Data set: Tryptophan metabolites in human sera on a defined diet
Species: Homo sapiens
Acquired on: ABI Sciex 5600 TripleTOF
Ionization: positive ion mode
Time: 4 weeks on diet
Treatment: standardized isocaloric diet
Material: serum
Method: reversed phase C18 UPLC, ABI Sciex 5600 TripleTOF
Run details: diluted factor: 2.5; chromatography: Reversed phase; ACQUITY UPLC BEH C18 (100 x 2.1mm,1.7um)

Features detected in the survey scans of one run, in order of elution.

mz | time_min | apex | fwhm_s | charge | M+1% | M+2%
255.148 | 6.10 | 5.7e2 | 9 | - | - | -
186.975 | 6.10 | 5.7e2 | 9 | - | - | -
183.120 | 6.10 | 5.2e2 | 11 | - | - | -
179.123 | 6.10 | 5.0e2 | 11 | - | - | -
215.149 | 6.10 | 4.7e2 | 11 | - | - | -
151.090 | 6.10 | 4.4e2 | 11 | - | - | -
371.145 | 6.10 | 3.0e2 | 18 | 1 | 29 | -
151.125 | 6.10 | 2.9e2 | 11 | - | - | -
137.108 | 6.10 | 2.3e2 | 14 | - | - | -
91.060 | 6.10 | 2.2e2 | 11 | - | - | -
181.102 | 6.10 | 2.1e2 | 14 | - | - | -
196.116 | 6.10 | 2.0e2 | 16 | - | - | -
207.121 | 6.10 | 1.8e2 | 18 | - | - | -
225.067 | 6.10 | 1.8e2 | 9 | - | - | -
258.914 | 6.10 | 1.8e2 | 16 | - | - | -
184.902 | 6.10 | 1.6e2 | 16 | - | - | -
95.093 | 6.10 | 1.6e2 | 44 | - | - | -
124.049 | 6.10 | 1.3e2 | 21 | - | - | -
104.078 | 6.10 | 1.2e2 | 18 | - | - | -
86.103 | 6.10 | 1.2e2 | 23 | - | - | -
96.052 | 6.10 | 1.2e2 | 18 | - | - | -
55.015 | 6.10 | 1.0e2 | 16 | - | - | -
100.940 | 6.10 | 9.6e1 | 16 | - | - | -
138.993 | 6.10 | 9.5e1 | 28 | - | - | -
131.129 | 6.10 | 8.0e1 | 14 | - | - | -
393.349 | 6.10 | 8.0e1 | 11 | - | - | -
133.040 | 6.10 | 6.9e1 | 23 | - | - | -
118.948 | 6.10 | 6.6e1 | 18 | - | - | -
169.102 | 6.14 | 2.5e2 | 25 | - | - | -
136.124 | 6.14 | 7.0e1 | 18 | - | - | -
125.071 | 6.17 | 6.9e2 | 14 | - | - | -
392.335 | 6.17 | 1.2e2 | 32 | - | - | -
171.097 | 6.17 | 1.1e2 | 30 | - | - | -
171.013 | 6.17 | 1.1e2 | 18 | - | - | -
113.045 | 6.17 | 1.1e2 | 28 | - | - | -
163.129 | 6.17 | 7.9e1 | 21 | - | - | -
101.948 | 6.17 | 7.4e1 | 85 | - | - | -
218.047 | 6.21 | 3.0e2 | 25 | - | - | -
59.052 | 6.21 | 6.9e1 | 21 | - | - | -
115.974 | 6.29 | 4.3e2 | 62 | - | - | -
120.091 | 6.29 | 2.8e2 | 11 | - | - | -
84.966 | 6.29 | 2.4e2 | 51 | - | - | -
139.088 | 6.29 | 1.8e2 | 16 | - | - | -
86.066 | 6.29 | 7.2e1 | 71 | - | - | -
109.073 | 6.29 | 6.0e1 | 25 | - | - | -
125.975 | 6.29 | 5.3e1 | 39 | - | - | -
377.258 | 6.33 | 6.1e2 | 12 | - | - | -
123.065 | 6.33 | 4.4e2 | 14 | - | - | -
146.074 | 6.33 | 4.2e2 | 9 | - | - | -
220.136 | 6.33 | 4.0e2 | 12 | - | - | -
281.229 | 6.33 | 3.8e2 | 12 | - | - | -
327.117 | 6.33 | 3.5e2 | 21 | - | - | -
141.997 | 6.33 | 2.6e2 | 14 | - | - | -
187.080 | 6.33 | 2.5e2 | 18 | - | - | -
123.091 | 6.33 | 2.3e2 | 16 | - | - | -
193.141 | 6.33 | 2.2e2 | 48 | - | - | -
141.080 | 6.33 | 1.9e2 | 14 | - | - | -
99.958 | 6.33 | 1.7e2 | 23 | - | - | -
182.098 | 6.33 | 1.7e2 | 14 | - | - | -
91.512 | 6.33 | 1.3e2 | 16 | - | - | -
237.136 | 6.33 | 1.0e2 | 9 | - | - | -
82.021 | 6.33 | 8.2e1 | 21 | - | - | -
105.964 | 6.33 | 4.9e1 | 25 | - | - | -
153.038 | 6.40 | 5.9e2 | 11 | - | - | -
217.128 | 6.40 | 3.9e2 | 23 | - | - | -
310.211 | 6.40 | 3.6e2 | 7 | - | - | -
175.051 | 6.40 | 2.5e2 | 11 | - | - | -
138.068 | 6.40 | 2.0e2 | 11 | - | - | -
351.343 | 6.40 | 9.4e1 | 62 | - | - | -
215.150 | 6.44 | 4.4e2 | 11 | - | - | -
285.163 | 6.44 | 4.2e2 | 25 | - | - | -
179.125 | 6.44 | 3.0e2 | 9 | - | - | -
161.112 | 6.44 | 2.2e2 | 9 | - | - | -
157.100 | 6.44 | 1.0e2 | 16 | - | - | -
283.205 | 6.44 | 5.6e1 | 18 | - | - | -
166.103 | 6.48 | 4.3e2 | 14 | - | - | -
413.312 | 6.48 | 1.3e2 | 16 | - | - | -
239.262 | 6.48 | 7.7e1 | 21 | - | - | -
229.170 | 6.48 | 6.9e1 | 25 | - | - | -
137.999 | 6.48 | 5.2e1 | 51 | - | - | -
194.103 | 6.48 | 5.2e1 | 21 | - | - | -
281.081 | 6.48 | 5.2e1 | 14 | - | - | -
178.106 | 6.48 | 5.2e1 | 25 | - | - | -
283.187 | 6.48 | 4.7e1 | 14 | - | - | -
153.106 | 6.52 | 3.8e2 | 14 | - | - | -
335.163 | 6.52 | 3.4e2 | 55 | 1 | 26 | -
317.193 | 6.52 | 2.0e2 | 18 | - | - | -
243.196 | 6.52 | 2.0e2 | 16 | - | - | -
234.116 | 6.52 | 1.8e2 | 32 | - | - | -
225.137 | 6.52 | 1.8e2 | 23 | - | - | -
134.084 | 6.52 | 1.5e2 | 14 | - | - | -
391.241 | 6.52 | 1.3e2 | 9 | - | - | -
200.094 | 6.52 | 1.2e2 | 11 | - | - | -
143.047 | 6.52 | 1.1e2 | 39 | - | - | -
127.087 | 6.52 | 1.1e2 | 16 | - | - | -
393.342 | 6.52 | 1.0e2 | 21 | - | - | -
195.085 | 6.52 | 1.0e2 | 28 | - | - | -
191.089 | 6.52 | 9.9e1 | 9 | - | - | -
153.070 | 6.52 | 9.2e1 | 11 | - | - | -
303.921 | 6.52 | 8.5e1 | 18 | - | - | -
132.113 | 6.52 | 7.2e1 | 18 | - | - | -
186.169 | 6.52 | 6.0e1 | 14 | - | - | -
171.014 | 6.56 | 4.9e2 | 9 | - | - | -
333.183 | 6.56 | 3.5e2 | 7 | - | - | -
341.134 | 6.60 | 2.5e2 | 25 | - | - | -
335.165 | 6.60 | 2.4e2 | 23 | - | - | -
224.094 | 6.60 | 1.7e2 | 16 | - | - | -
158.097 | 6.60 | 1.3e2 | 9 | - | - | -
292.144 | 6.60 | 1.1e2 | 16 | - | - | -
223.158 | 6.60 | 1.0e2 | 18 | - | - | -
235.159 | 6.60 | 7.9e1 | 37 | - | - | -
236.193 | 6.63 | 5.8e2 | 32 | - | - | -
126.974 | 6.63 | 3.7e2 | 28 | - | - | -
125.106 | 6.63 | 3.1e2 | 12 | - | - | -
190.953 | 6.63 | 2.6e2 | 23 | - | - | -
55.011 | 6.63 | 2.5e2 | 18 | - | - | -
211.118 | 6.63 | 1.2e2 | 16 | - | - | -
121.075 | 6.63 | 1.2e2 | 14 | - | - | -
251.152 | 6.63 | 1.1e2 | 21 | - | - | -
269.173 | 6.63 | 9.2e1 | 12 | - | - | -
155.017 | 6.63 | 7.1e1 | 41 | - | - | -
113.116 | 6.63 | 6.7e1 | 44 | - | - | -
351.345 | 6.63 | 6.3e1 | 21 | - | - | -
105.079 | 6.63 | 5.9e1 | 14 | - | - | -
56.015 | 6.63 | 4.8e1 | 34 | - | - | -
421.290 | 6.67 | 7.0e2 | 12 | - | - | -
143.972 | 6.67 | 5.5e2 | 18 | - | - | -
208.965 | 6.67 | 4.9e2 | 9 | - | - | -
197.105 | 6.67 | 4.6e2 | 9 | - | - | -
171.118 | 6.67 | 3.7e2 | 37 | - | - | -
128.081 | 6.67 | 3.5e2 | 9 | - | - | -
301.180 | 6.67 | 3.5e2 | 14 | - | - | -
117.969 | 6.67 | 3.2e2 | 9 | - | - | -
140.082 | 6.67 | 2.7e2 | 21 | - | - | -
267.153 | 6.67 | 2.6e2 | 23 | - | - | -
142.978 | 6.67 | 2.4e2 | 12 | - | - | -
223.193 | 6.67 | 2.3e2 | 12 | - | - | -
110.971 | 6.67 | 2.2e2 | 9 | - | - | -
113.069 | 6.67 | 2.1e2 | 14 | - | - | -
213.132 | 6.67 | 2.1e2 | 14 | - | - | -
311.182 | 6.67 | 2.0e2 | 14 | - | - | -
180.121 | 6.67 | 1.9e2 | 14 | - | - | -
154.104 | 6.67 | 1.8e2 | 16 | - | - | -
90.953 | 6.67 | 1.6e2 | 16 | - | - | -
90.515 | 6.67 | 1.6e2 | 25 | - | - | -
172.996 | 6.67 | 1.5e2 | 16 | - | - | -
110.018 | 6.67 | 1.5e2 | 16 | - | - | -
150.142 | 6.67 | 1.1e2 | 37 | - | - | -
152.083 | 6.67 | 1.1e2 | 21 | - | - | -
193.105 | 6.71 | 2.8e2 | 11 | - | - | -
179.089 | 6.71 | 2.3e2 | 14 | - | - | -
173.097 | 6.75 | 5.5e2 | 12 | - | - | -
146.074 | 6.75 | 4.0e2 | 14 | - | - | -
181.103 | 6.75 | 3.4e2 | 16 | - | - | -
240.119 | 6.75 | 2.0e2 | 16 | - | - | -
135.094 | 6.75 | 9.9e1 | 57 | - | - | -
183.120 | 6.79 | 6.9e2 | 9 | - | - | -
158.132 | 6.79 | 6.2e2 | 16 | - | - | -
227.048 | 6.79 | 4.9e2 | 7 | - | - | -
260.063 | 6.79 | 3.4e2 | 7 | - | - | -
137.108 | 6.79 | 3.0e2 | 16 | - | - | -
152.030 | 6.79 | 2.6e2 | 7 | - | - | -
325.260 | 6.79 | 2.1e2 | 9 | - | - | -
119.096 | 6.79 | 2.0e2 | 34 | - | - | -
279.154 | 6.79 | 2.0e2 | 12 | - | - | -
186.168 | 6.79 | 2.0e2 | 7 | - | - | -
191.960 | 6.79 | 1.7e2 | 11 | - | - | -
165.108 | 6.79 | 1.6e2 | 23 | - | - | -
169.138 | 6.79 | 1.3e2 | 16 | - | - | -
181.140 | 6.79 | 1.2e2 | 21 | - | - | -
123.128 | 6.79 | 9.8e1 | 28 | - | - | -
258.916 | 6.79 | 9.7e1 | 25 | - | - | -
465.504 | 6.79 | 9.5e1 | 16 | - | - | -
192.966 | 6.79 | 8.8e1 | 14 | - | - | -
130.019 | 6.79 | 7.8e1 | 16 | - | - | -
155.122 | 6.83 | 3.7e2 | 16 | - | - | -
121.111 | 6.86 | 2.1e2 | 14 | - | - | -
138.141 | 6.86 | 1.4e2 | 16 | - | - | -
267.150 | 6.90 | 2.9e2 | 18 | - | - | -
209.139 | 6.90 | 1.6e2 | 51 | - | - | -
195.121 | 6.90 | 1.1e2 | 16 | - | - | -
67.031 | 6.90 | 6.0e1 | 11 | - | - | -
55.010 | 6.98 | 2.5e2 | 14 | - | - | -
241.094 | 6.98 | 9.2e1 | 23 | - | - | -
86.066 | 6.98 | 6.8e1 | 101 | - | - | -
113.973 | 7.02 | 6.8e2 | 18 | - | - | -
334.208 | 7.02 | 5.4e2 | 9 | - | - | -
126.978 | 7.02 | 3.6e2 | 18 | - | - | -
156.981 | 7.02 | 3.1e2 | 18 | - | - | -
213.181 | 7.02 | 2.3e2 | 9 | - | - | -
235.121 | 7.02 | 1.9e2 | 51 | - | - | -
175.994 | 7.02 | 1.8e2 | 25 | - | - | -
161.028 | 7.02 | 1.7e2 | 25 | - | - | -
87.950 | 7.02 | 1.2e2 | 69 | - | - | -
223.115 | 7.02 | 1.2e2 | 18 | - | - | -
154.100 | 7.02 | 9.6e1 | 21 | - | - | -
133.941 | 7.02 | 9.0e1 | 32 | - | - | -
149.060 | 7.05 | 1.4e2 | 9 | - | - | -
79.005 | 7.05 | 4.2e1 | 25 | - | - | -
141.971 | 7.09 | 4.1e2 | 39 | - | - | -
229.165 | 7.09 | 3.1e2 | 23 | - | - | -
190.952 | 7.09 | 3.0e2 | 46 | - | - | -
99.976 | 7.09 | 3.0e2 | 57 | - | - | -
199.115 | 7.09 | 2.8e2 | 51 | - | - | -
153.141 | 7.09 | 2.6e2 | 11 | - | - | -
383.334 | 7.09 | 2.6e2 | 16 | - | - | -
135.129 | 7.09 | 2.3e2 | 11 | - | - | -
140.000 | 7.09 | 2.3e2 | 18 | - | - | -
141.002 | 7.09 | 1.8e2 | 41 | - | - | -
129.981 | 7.09 | 1.6e2 | 9 | - | - | -
261.156 | 7.09 | 1.5e2 | 18 | - | - | -
56.968 | 7.09 | 1.5e2 | 94 | - | - | -
61.011 | 7.09 | 1.3e2 | 85 | - | - | -
155.082 | 7.09 | 1.3e2 | 16 | - | - | -
102.961 | 7.09 | 1.3e2 | 11 | - | - | -
101.950 | 7.09 | 1.3e2 | 23 | - | - | -
163.091 | 7.09 | 1.2e2 | 51 | - | - | -
245.105 | 7.09 | 1.2e2 | 21 | - | - | -
101.972 | 7.09 | 1.1e2 | 44 | - | - | -
130.098 | 7.09 | 1.1e2 | 154 | - | - | -
132.974 | 7.09 | 9.8e1 | 9 | - | - | -
178.140 | 7.09 | 9.5e1 | 18 | - | - | -
305.192 | 7.09 | 9.2e1 | 30 | - | - | -
87.051 | 7.09 | 8.9e1 | 14 | - | - | -
177.072 | 7.09 | 8.5e1 | 18 | - | - | -
239.262 | 7.09 | 8.4e1 | 23 | - | - | -
123.107 | 7.09 | 8.2e1 | 23 | - | - | -
84.951 | 7.09 | 5.4e1 | 14 | - | - | -
105.078 | 7.09 | 4.9e1 | 18 | - | - | -
391.277 | 7.13 | 4.6e2 | 21 | - | - | -
149.107 | 7.13 | 2.2e2 | 39 | - | - | -
128.981 | 7.13 | 1.9e2 | 37 | - | - | -
135.057 | 7.13 | 6.1e1 | 44 | - | - | -
83.945 | 7.13 | 5.0e1 | 18 | - | - | -
75.951 | 7.13 | 4.9e1 | 23 | - | - | -
128.963 | 7.17 | 4.8e2 | 41 | - | - | -
226.167 | 7.17 | 4.2e2 | 9 | - | - | -
253.134 | 7.17 | 2.4e2 | 14 | - | - | -
386.319 | 7.17 | 1.8e2 | 21 | - | - | -
183.122 | 7.17 | 1.6e2 | 32 | - | - | -
225.981 | 7.17 | 1.0e2 | 23 | - | - | -
138.066 | 7.17 | 9.2e1 | 23 | - | - | -
210.065 | 7.17 | 8.5e1 | 14 | - | - | -
172.115 | 7.17 | 8.4e1 | 18 | - | - | -
152.084 | 7.17 | 8.0e1 | 21 | - | - | -
100.941 | 7.17 | 5.9e1 | 23 | - | - | -
108.970 | 7.17 | 5.0e1 | 28 | - | - | -
115.062 | 7.17 | 4.9e1 | 23 | - | - | -
188.089 | 7.21 | 2.0e2 | 74 | - | - | -
369.293 | 7.21 | 1.5e2 | 16 | - | - | -
138.000 | 7.21 | 9.9e1 | 28 | - | - | -
132.057 | 7.25 | 4.9e2 | 12 | - | - | -
194.102 | 7.25 | 2.0e2 | 9 | - | - | -
55.012 | 7.28 | 2.6e2 | 41 | - | - | -
167.123 | 7.28 | 2.6e2 | 25 | - | - | -
189.108 | 7.28 | 2.5e2 | 25 | - | - | -
71.934 | 7.28 | 2.4e2 | 41 | - | - | -
191.126 | 7.28 | 2.0e2 | 28 | - | - | -
103.965 | 7.28 | 9.1e1 | 32 | - | - | -
168.122 | 7.28 | 7.6e1 | 14 | - | - | -
104.079 | 7.28 | 6.7e1 | 51 | - | - | -
116.983 | 7.32 | 2.3e2 | 18 | - | - | -
132.114 | 7.32 | 4.7e1 | 18 | - | - | -
351.196 | 7.36 | 6.3e2 | 25 | - | - | -
269.166 | 7.36 | 4.5e2 | 12 | - | - | -
317.230 | 7.36 | 3.3e2 | 16 | - | - | -
392.335 | 7.36 | 1.2e2 | 18 | - | - | -
405.255 | 7.36 | 1.1e2 | 11 | - | - | -
132.077 | 7.36 | 1.0e2 | 55 | - | - | -
149.074 | 7.36 | 8.2e1 | 25 | - | - | -
160.977 | 7.36 | 7.9e1 | 51 | - | - | -
137.075 | 7.36 | 7.3e1 | 23 | - | - | -
109.109 | 7.40 | 6.6e2 | 12 | - | - | -
145.063 | 7.40 | 4.0e2 | 12 | - | - | -
158.132 | 7.40 | 3.2e2 | 12 | - | - | -
109.073 | 7.40 | 3.1e2 | 12 | - | - | -
133.113 | 7.40 | 2.4e2 | 23 | - | - | -
203.074 | 7.40 | 2.4e2 | 37 | - | - | -
185.102 | 7.40 | 2.3e2 | 12 | - | - | -
172.150 | 7.40 | 2.2e2 | 25 | - | - | -
94.072 | 7.40 | 1.3e2 | 67 | - | - | -
95.055 | 7.40 | 1.2e2 | 18 | - | - | -
111.090 | 7.44 | 6.5e2 | 18 | - | - | -
81.075 | 7.44 | 4.4e2 | 9 | - | - | -
79.060 | 7.44 | 3.7e2 | 11 | - | - | -
281.086 | 7.44 | 3.5e2 | 18 | - | - | -
230.124 | 7.44 | 3.4e2 | 18 | - | - | -
93.077 | 7.44 | 3.3e2 | 9 | - | - | -
53.016 | 7.44 | 3.3e2 | 23 | - | - | -
139.124 | 7.44 | 3.2e2 | 14 | - | - | -
91.061 | 7.44 | 3.1e2 | 14 | - | - | -
167.086 | 7.44 | 2.2e2 | 14 | - | - | -
141.104 | 7.44 | 1.9e2 | 14 | - | - | -
178.141 | 7.44 | 5.6e1 | 28 | - | - | -
413.318 | 7.48 | 3.7e2 | 14 | - | - | -
251.150 | 7.48 | 3.0e2 | 16 | - | - | -
179.124 | 7.48 | 2.7e2 | 9 | - | - | -
137.109 | 7.48 | 2.5e2 | 39 | - | - | -
114.101 | 7.48 | 2.3e2 | 87 | - | - | -
241.277 | 7.48 | 2.2e2 | 64 | - | - | -
144.079 | 7.48 | 2.1e2 | 18 | - | - | -
384.344 | 7.48 | 1.8e2 | 32 | - | - | -
128.082 | 7.48 | 1.8e2 | 14 | - | - | -
191.956 | 7.48 | 1.7e2 | 18 | - | - | -
336.169 | 7.48 | 1.7e2 | 18 | - | - | -
239.262 | 7.48 | 1.3e2 | 14 | - | - | -
171.014 | 7.48 | 1.3e2 | 34 | - | - | -
372.142 | 7.48 | 1.1e2 | 23 | - | - | -
99.955 | 7.48 | 9.9e1 | 30 | - | - | -
227.167 | 7.48 | 8.1e1 | 18 | - | - | -
121.075 | 7.48 | 7.4e1 | 21 | - | - | -
161.111 | 7.48 | 6.9e1 | 18 | - | - | -
435.307 | 7.51 | 6.3e2 | 14 | - | - | -
151.125 | 7.51 | 2.2e2 | 16 | - | - | -
123.128 | 7.51 | 1.8e2 | 28 | - | - | -
84.003 | 7.51 | 1.8e2 | 99 | - | - | -
430.351 | 7.51 | 1.5e2 | 18 | - | - | -
59.053 | 7.51 | 9.6e1 | 62 | - | - | -
205.107 | 7.55 | 3.9e2 | 16 | - | - | -
131.979 | 7.55 | 2.6e2 | 11 | - | - | -
126.067 | 7.55 | 2.2e2 | 23 | - | - | -
207.122 | 7.55 | 2.0e2 | 18 | - | - | -
85.947 | 7.55 | 1.1e2 | 87 | - | - | -
138.993 | 7.55 | 1.0e2 | 28 | - | - | -
169.138 | 7.59 | 6.4e2 | 16 | - | - | -
324.191 | 7.59 | 2.7e2 | 14 | - | - | -
355.151 | 7.59 | 1.0e2 | 76 | - | - | -
94.972 | 7.63 | 2.2e2 | 9 | - | - | -
226.166 | 7.63 | 1.9e2 | 12 | - | - | -
225.282 | 7.63 | 1.8e2 | 25 | - | - | -
138.068 | 7.63 | 1.1e2 | 16 | - | - | -
195.120 | 7.67 | 6.1e2 | 9 | - | - | -
151.090 | 7.67 | 4.8e2 | 14 | - | - | -
269.167 | 7.67 | 4.0e2 | 14 | - | - | -
95.093 | 7.67 | 3.8e2 | 12 | - | - | -
141.106 | 7.67 | 3.5e2 | 16 | - | - | -
223.158 | 7.67 | 1.7e2 | 32 | - | - | -
295.185 | 7.67 | 1.7e2 | 18 | - | - | -
172.009 | 7.74 | 7.6e1 | 51 | - | - | -
107.959 | 7.74 | 6.8e1 | 64 | - | - | -
180.125 | 7.74 | 6.1e1 | 25 | - | - | -
68.998 | 7.74 | 5.9e1 | 44 | - | - | -
361.261 | 7.78 | 5.7e2 | 14 | - | - | -
100.965 | 7.78 | 3.9e2 | 16 | - | - | -
335.163 | 7.78 | 3.9e2 | 46 | - | - | -
281.168 | 7.78 | 3.2e2 | 7 | - | - | -
183.096 | 7.78 | 3.1e2 | 11 | - | - | -
220.135 | 7.78 | 2.9e2 | 55 | - | - | -
130.061 | 7.78 | 2.4e2 | 32 | - | - | -
339.276 | 7.78 | 2.2e2 | 18 | - | - | -
279.153 | 7.78 | 2.2e2 | 11 | - | - | -
265.172 | 7.78 | 2.1e2 | 14 | - | - | -
474.383 | 7.78 | 2.0e2 | 9 | - | - | -
172.995 | 7.78 | 1.9e2 | 14 | - | - | -
141.082 | 7.78 | 1.8e2 | 32 | - | - | -
186.240 | 7.78 | 1.6e2 | 14 | - | - | -
251.156 | 7.78 | 1.6e2 | 14 | - | - | -
90.514 | 7.78 | 1.5e2 | 64 | - | - | -
98.992 | 7.78 | 1.5e2 | 25 | - | - | -
220.204 | 7.78 | 1.5e2 | 83 | - | - | -
155.017 | 7.78 | 8.2e1 | 9 | - | - | -
96.052 | 7.78 | 8.0e1 | 44 | - | - | -
136.074 | 7.82 | 3.3e2 | 41 | - | - | -
257.165 | 7.82 | 2.4e2 | 30 | - | - | -
239.153 | 7.82 | 2.4e2 | 23 | - | - | -
195.139 | 7.82 | 9.0e1 | 21 | - | - | -
116.985 | 7.82 | 8.7e1 | 23 | - | - | -
271.185 | 7.86 | 5.4e2 | 9 | - | - | -
219.197 | 7.86 | 3.8e2 | 41 | - | - | -
369.395 | 7.86 | 3.6e2 | 11 | - | - | -
253.169 | 7.86 | 3.5e2 | 9 | - | - | -
371.146 | 7.86 | 3.4e2 | 21 | - | - | -
341.134 | 7.86 | 3.0e2 | 21 | - | - | -
479.340 | 7.86 | 2.8e2 | 14 | - | - | -
175.995 | 7.86 | 2.7e2 | 18 | - | - | -
241.133 | 7.86 | 2.5e2 | 11 | - | - | -
209.101 | 7.86 | 1.8e2 | 64 | - | - | -
134.084 | 7.86 | 1.6e2 | 11 | - | - | -
268.136 | 7.86 | 1.6e2 | 21 | - | - | -
84.051 | 7.86 | 1.5e2 | 18 | - | - | -
170.135 | 7.86 | 1.5e2 | 18 | - | - | -
99.957 | 7.86 | 1.1e2 | 21 | - | - | -
253.209 | 7.86 | 1.0e2 | 14 | - | - | -
383.338 | 7.86 | 9.8e1 | 37 | - | - | -
115.949 | 7.86 | 7.6e1 | 46 | - | - | -
255.260 | 7.86 | 6.0e1 | 18 | - | - | -
311.182 | 7.90 | 6.4e2 | 9 | - | - | -
391.330 | 7.90 | 3.6e2 | 39 | 1 | 36 | -
120.092 | 7.90 | 2.9e2 | 14 | - | - | -
121.112 | 7.90 | 2.1e2 | 9 | - | - | -
327.178 | 7.90 | 1.9e2 | 14 | - | - | -
371.359 | 7.90 | 1.5e2 | 18 | - | - | -
128.082 | 7.90 | 9.1e1 | 34 | - | - | -
366.268 | 7.90 | 8.6e1 | 18 | - | - | -
393.342 | 7.90 | 7.4e1 | 14 | - | - | -
313.070 | 7.90 | 7.2e1 | 21 | - | - | -
218.132 | 7.90 | 7.1e1 | 18 | - | - | -
355.112 | 7.90 | 6.0e1 | 21 | - | - | -
56.015 | 7.90 | 4.4e1 | 30 | - | - | -
132.115 | 7.94 | 1.1e2 | 16 | - | - | -
